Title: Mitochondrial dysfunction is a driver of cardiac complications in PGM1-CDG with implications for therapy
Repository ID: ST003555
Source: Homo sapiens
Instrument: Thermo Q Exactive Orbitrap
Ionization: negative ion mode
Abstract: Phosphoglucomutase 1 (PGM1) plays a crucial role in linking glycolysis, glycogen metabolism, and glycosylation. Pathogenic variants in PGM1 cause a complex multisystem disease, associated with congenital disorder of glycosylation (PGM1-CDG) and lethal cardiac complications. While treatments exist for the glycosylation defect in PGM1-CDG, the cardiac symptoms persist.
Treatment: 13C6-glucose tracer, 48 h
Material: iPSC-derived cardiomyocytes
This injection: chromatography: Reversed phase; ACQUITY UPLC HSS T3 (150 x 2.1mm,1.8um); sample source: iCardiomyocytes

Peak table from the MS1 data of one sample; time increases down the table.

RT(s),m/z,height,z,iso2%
46,116.928,6.7e6,-,-
46,115.920,2.8e6,-,-
46,86.025,1.8e6,-,-
47,87.045,1.1e7,1,-
47,73.030,3.6e6,1,-
47,101.061,2.1e6,-,-
48,100.934,7.6e6,-,-
48,233.867,7.0e6,-,-
48,116.921,4.4e6,1,-
48,132.923,4.2e6,-,-
48,99.926,3.9e6,-,-
48,113.926,2.1e6,-,-
48,131.944,1.9e6,-,-
48,307.903,1.8e6,-,-
48,234.865,1.4e6,-,-
48,200.859,1.2e6,-,-
48,230.869,9.7e5,-,-
48,234.867,7.1e5,-,-
48,133.924,4.7e5,-,-
48,216.854,1.8e6,-,-
49,141.017,1.1e7,-,-
49,159.939,1.4e6,-,-
49,174.934,1.3e6,-,-
49,156.945,6.4e5,-,-
50,72.009,7.5e5,-,-
50,112.052,5.8e5,-,-
52,140.012,5.6e5,-,-
53,155.002,1.2e6,-,-
55,235.978,1.4e6,-,-
56,187.010,5.4e6,1,14
56,377.984,3.6e6,-,-
56,376.987,3.1e6,-,-
56,335.974,2.5e6,1,14
56,236.992,1.4e6,1,15
56,378.982,1.0e6,1,33
56,258.940,9.1e5,1,15
56,174.002,7.8e5,1,13
56,334.976,7.6e5,-,-
56,321.958,6.8e5,-,-
56,379.982,6.7e5,-,-
